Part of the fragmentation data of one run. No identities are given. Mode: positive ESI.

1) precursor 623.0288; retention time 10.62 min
++++, over 60% at m/z 539.998 623.022.
+++, 25 to 60% at m/z 477.984.
++, 5 to 25% at m/z 393.968 455.981 475.984 541.004 558.004.
+, up to 5% at m/z 353.946 413.970 415.965 457.969 478.984.

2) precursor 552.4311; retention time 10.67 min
++++, over 60% at m/z 550.620.
++, 5 to 25% at m/z 95.084 105.068 107.084 109.099 119.083 131.085 133.099 143.085 145.099 157.100 161.130 171.117 173.132 175.146 183.112 185.130 195.113 196.120 197.132 209.132 460.364.

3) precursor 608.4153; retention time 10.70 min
++++, over 60% at m/z 608.409.
++, 5 to 25% at m/z 137.055 153.050 209.073 235.128 251.089 253.104 266.283 291.120 323.140 337.156 356.066 356.119 393.218 437.231 547.279 605.364.

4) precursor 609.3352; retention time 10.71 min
++++, over 60% at m/z 609.331.
++, 5 to 25% at m/z 177.086 179.065 209.074 311.138 323.139 423.226 607.309.
+, up to 5% at m/z 117.960 137.056 153.087 216.918 237.108 275.163 289.182 309.125 351.134 355.067 367.168.

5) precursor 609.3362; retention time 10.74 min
++++, over 60% at m/z 609.328.
++, 5 to 25% at m/z 123.038 181.080 223.093 311.136 323.138 377.225 607.307.
+, up to 5% at m/z 158.962 407.205 468.189 535.375.

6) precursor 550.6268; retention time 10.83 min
++++, over 60% at m/z 123.038 181.079.
+++, 25 to 60% at m/z 117.963 123.076 124.083 163.066 192.069 193.042 203.077 221.109 237.109 263.123 265.103 291.120 293.163 298.339 339.140 365.196 393.202 423.194 483.252 547.343.

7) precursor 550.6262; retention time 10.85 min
++++, over 60% at m/z 123.037 181.079 209.077 235.125 323.143.
+++, 25 to 60% at m/z 137.055 195.095 237.107 267.113 279.152 293.091 298.339 305.168 321.129 325.141 385.186 547.276 547.333.

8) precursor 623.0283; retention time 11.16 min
++++, over 60% at m/z 539.993.
+++, 25 to 60% at m/z 477.974 558.002.
++, 5 to 25% at m/z 123.076 251.119 253.102 259.120 277.145 288.150 305.151 307.142 331.942 351.958 363.010 373.957 393.958 413.967 415.960 416.959 451.217 475.979 478.978.

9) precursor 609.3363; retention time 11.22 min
++++, over 60% at m/z 123.038 607.308.
+++, 25 to 60% at m/z 111.000 223.086 237.104 293.132 295.148 389.178 607.207.

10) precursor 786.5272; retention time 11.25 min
++++, over 60% at m/z 124.083.
+++, 25 to 60% at m/z 184.068 607.368 663.431.
++, 5 to 25% at m/z 122.093 495.247 551.311 552.317 608.374 609.377 664.436 665.441.
+, up to 5% at m/z 123.092 125.085 185.069 496.246 645.459 743.436 782.539 783.559.

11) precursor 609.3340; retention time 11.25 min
++++, over 60% at m/z 123.039 158.958 181.076 347.179.
+++, 25 to 60% at m/z 169.049 218.910 226.939 249.102 267.109 335.168 336.147 547.308 607.302.

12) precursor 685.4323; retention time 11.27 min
++++, over 60% at m/z 685.413.

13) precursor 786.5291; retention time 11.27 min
++++, over 60% at m/z 124.084.
+++, 25 to 60% at m/z 122.094 607.371 663.432.
++, 5 to 25% at m/z 125.087 184.068 495.252 551.310 608.373 664.439 665.436.
+, up to 5% at m/z 123.095 496.251 552.308 609.382 645.459 782.537 783.539.

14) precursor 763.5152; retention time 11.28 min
++++, over 60% at m/z 101.068.
++, 5 to 25% at m/z 102.071 102.126 226.941 253.098 327.136 623.494 624.488 664.291 694.030.
+, up to 5% at m/z 113.880.

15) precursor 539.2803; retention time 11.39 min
++++, over 60% at m/z 282.270.
+++, 25 to 60% at m/z 281.284 299.299.
++, 5 to 25% at m/z 137.053 177.083 183.056 223.085 226.952 235.083 237.104 256.257 283.276 284.276 293.128 295.141 300.301 323.138 365.179 536.594 537.242 537.611 539.273.

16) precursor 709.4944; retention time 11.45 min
++++, over 60% at m/z 641.488.
+++, 25 to 60% at m/z 642.493.
++, 5 to 25% at m/z 643.502 707.149 707.425.
+, up to 5% at m/z 90.974 237.105 325.145 325.199 347.174 367.158 503.110 640.959 644.496 646.529.

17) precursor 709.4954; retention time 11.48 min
++++, over 60% at m/z 641.486.
+++, 25 to 60% at m/z 642.491.
++, 5 to 25% at m/z 90.974 643.496.
+, up to 5% at m/z 137.049 223.083 237.097 293.128 523.272 644.504 707.144 707.424.

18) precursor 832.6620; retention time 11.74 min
++++, over 60% at m/z 830.539.
+++, 25 to 60% at m/z 647.477 771.453.
++, 5 to 25% at m/z 158.956 161.010 226.944 707.585.

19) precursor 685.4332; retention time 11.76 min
++++, over 60% at m/z 221.071 225.034 237.097 293.134 331.177 337.149 385.172 403.298 683.329 683.589.

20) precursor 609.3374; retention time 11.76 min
++++, over 60% at m/z 607.302.
+++, 25 to 60% at m/z 103.016 107.966 137.051 195.088 223.082 226.944 237.097 293.124 351.159.

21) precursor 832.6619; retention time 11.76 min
++++, over 60% at m/z 647.475 648.477 771.455 830.536.
+++, 25 to 60% at m/z 123.037 146.976 158.961 226.943 772.483.
++, 5 to 25% at m/z 493.898 625.486.

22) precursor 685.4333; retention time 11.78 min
++++, over 60% at m/z 158.957 683.601.
+++, 25 to 60% at m/z 123.037 139.068 226.942 281.134 309.156 389.144 516.427 683.290.

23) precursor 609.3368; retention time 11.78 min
++++, over 60% at m/z 158.958 607.301.
+++, 25 to 60% at m/z 137.050 223.083 235.127 237.105 238.940 251.101 265.261 266.971 295.106 309.125 317.158 323.130 421.182 503.861 541.212.

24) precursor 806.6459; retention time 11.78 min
++++, over 60% at m/z 184.067 621.459 622.463 804.514.
+++, 25 to 60% at m/z 146.978 745.446 746.452.
++, 5 to 25% at m/z 64.975 86.094 226.940 264.254 313.260 349.207 599.480 747.452.

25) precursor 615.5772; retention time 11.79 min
++++, over 60% at m/z 613.310.
+++, 25 to 60% at m/z 123.035 255.044 613.484 613.525.
++, 5 to 25% at m/z 158.956 226.945 329.144 595.445 612.517.

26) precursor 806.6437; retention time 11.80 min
++++, over 60% at m/z 184.065 621.454 745.445 804.514.
+++, 25 to 60% at m/z 146.974 622.466 746.450.
++, 5 to 25% at m/z 86.091 158.958 187.022 226.945 335.166 430.931 467.210 489.221 599.483 670.579 747.446.

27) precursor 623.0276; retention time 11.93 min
++++, over 60% at m/z 539.982.
+++, 25 to 60% at m/z 475.979 477.969 557.994.
++, 5 to 25% at m/z 163.066 169.043 184.884 200.941 216.914 226.947 279.145 284.945 287.932 353.941 354.931 393.176 415.951 455.970 486.958 489.258 540.979 621.337.

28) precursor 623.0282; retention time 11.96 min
++++, over 60% at m/z 539.981.
+++, 25 to 60% at m/z 455.971 557.994.
++, 5 to 25% at m/z 156.981 158.958 217.032 226.949 275.039 278.147 353.938 363.172 415.955 418.971 475.972 477.963 478.791 540.982 621.285 621.391 621.485.

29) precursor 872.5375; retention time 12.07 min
++++, over 60% at m/z 804.522.
+++, 25 to 60% at m/z 805.526 806.526.
++, 5 to 25% at m/z 208.884 216.914 226.946 326.942 430.897 621.470 622.457 643.511 644.522 745.453 746.443 747.464 808.314 808.457 809.461 869.694.

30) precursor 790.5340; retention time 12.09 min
++++, over 60% at m/z 184.068 649.497 650.501.
+++, 25 to 60% at m/z 645.461 646.466 743.438 786.482 787.477.
++, 5 to 25% at m/z 120.962 164.002 339.274 415.213 623.480 624.479 647.476 648.468 651.505 653.522 744.442 745.447 788.495 788.638.

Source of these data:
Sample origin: Homo sapiens
Acquired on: maXis
Clinical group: inflammatory bowel disease
Material: blood serum
Title: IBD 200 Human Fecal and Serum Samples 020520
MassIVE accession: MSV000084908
